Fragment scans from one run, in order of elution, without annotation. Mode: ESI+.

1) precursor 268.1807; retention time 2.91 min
[74.0969, 1000] | [195.0913, 424] | [268.1805, 133] | [175.1228, 116] | [196.0945, 49] | [75.1000, 33]

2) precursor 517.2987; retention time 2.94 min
[517.2982, 1000] | [114.0914, 145] | [181.0494, 77] | [443.2630, 34] | [209.1651, 21] | [161.0598, 19] | [167.0703, 18] | [133.0639, 17] | [228.1594, 16] | [303.9055, 16] | [361.4004, 15] | [56.0469, 14] | [73.0965, 14] | [62.0676, 13]

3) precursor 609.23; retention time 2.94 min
[412.1494, 1000] | [114.0915, 843] | [394.1364, 385] | [397.1257, 292] | [382.1374, 267] | [228.1588, 116] | [175.0362, 114] | [413.1518, 91] | [383.1429, 83] | [609.2297, 83] | [184.1701, 79] | [209.1638, 75] | [403.6755, 69] | [425.7753, 65]

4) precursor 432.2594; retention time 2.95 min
[235.1690, 1000] | [63.9590, 561] | [114.0915, 541] | [217.1591, 301] | [189.1635, 272] | [205.1585, 215] | [236.1726, 152] | [199.1481, 83] | [175.1477, 60] | [69.0706, 58] | [95.0858, 49] | [173.1331, 48] | [189.0547, 47] | [89.0603, 44]

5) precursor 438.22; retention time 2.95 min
[438.2175, 1000] | [114.0916, 26] | [275.1620, 10]

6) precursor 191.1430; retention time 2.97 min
[191.1427, 1000] | [135.0803, 882] | [109.1013, 768] | [173.1322, 417] | [121.1012, 323] | [131.0856, 322] | [107.0857, 250] | [121.0647, 206] | [95.0858, 196] | [133.1011, 189] | [109.0650, 174] | [149.0959, 173] | [135.1170, 154] | [105.9632, 138]

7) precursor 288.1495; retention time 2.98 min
[195.0915, 1000] | [288.1492, 641] | [94.0654, 107] | [196.0950, 96]

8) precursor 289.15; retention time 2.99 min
[195.0914, 1000] | [196.0948, 246] | [289.1524, 223] | [94.0654, 111]

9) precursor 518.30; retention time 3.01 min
[518.3015, 1000] | [114.0915, 150] | [353.1904, 118] | [209.1649, 18] | [228.1592, 16] | [205.0462, 14] | [371.2028, 11] | [443.2637, 10] | [322.2492, 9] | [359.3736, 9] | [275.1266, 9] | [440.4667, 8] | [369.2159, 8] | [457.1424, 7]

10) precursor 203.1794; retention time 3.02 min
[203.1792, 1000] | [147.1165, 846] | [95.0858, 588] | [109.1013, 477] | [133.1011, 434] | [119.0854, 401] | [105.0701, 360] | [107.0856, 332] | [161.1322, 299] | [84.9601, 295] | [121.1012, 267] | [81.0704, 197] | [175.1479, 179] | [93.0700, 136]

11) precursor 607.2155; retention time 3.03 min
[412.1483, 1000] | [397.1254, 400] | [394.1378, 334] | [382.1376, 181] | [413.1525, 137] | [379.1156, 134] | [383.1452, 88] | [363.1202, 83] | [114.0912, 69] | [381.1303, 69] | [201.0517, 65] | [411.1390, 40] | [395.1420, 38] | [398.1299, 35]

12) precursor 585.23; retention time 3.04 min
[327.1224, 1000] | [153.0541, 582] | [313.1056, 375] | [359.1477, 332] | [151.0391, 298] | [253.0856, 240] | [328.1268, 235] | [335.0935, 230] | [253.1229, 229] | [299.1276, 213] | [313.1406, 156] | [114.0912, 132] | [309.1109, 120] | [341.1376, 109]

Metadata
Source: Euphorbiaceae
MS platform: Q-Exactive Plus
Preparation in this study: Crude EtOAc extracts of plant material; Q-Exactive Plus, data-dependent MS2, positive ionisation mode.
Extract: ethyl acetate
Method: Q-Exactive Plus, ddMS2, positive mode
Material: plant crude extract
Setting: New Caledonia
Study: New Caledonian Euphorbiaceae part1
Repository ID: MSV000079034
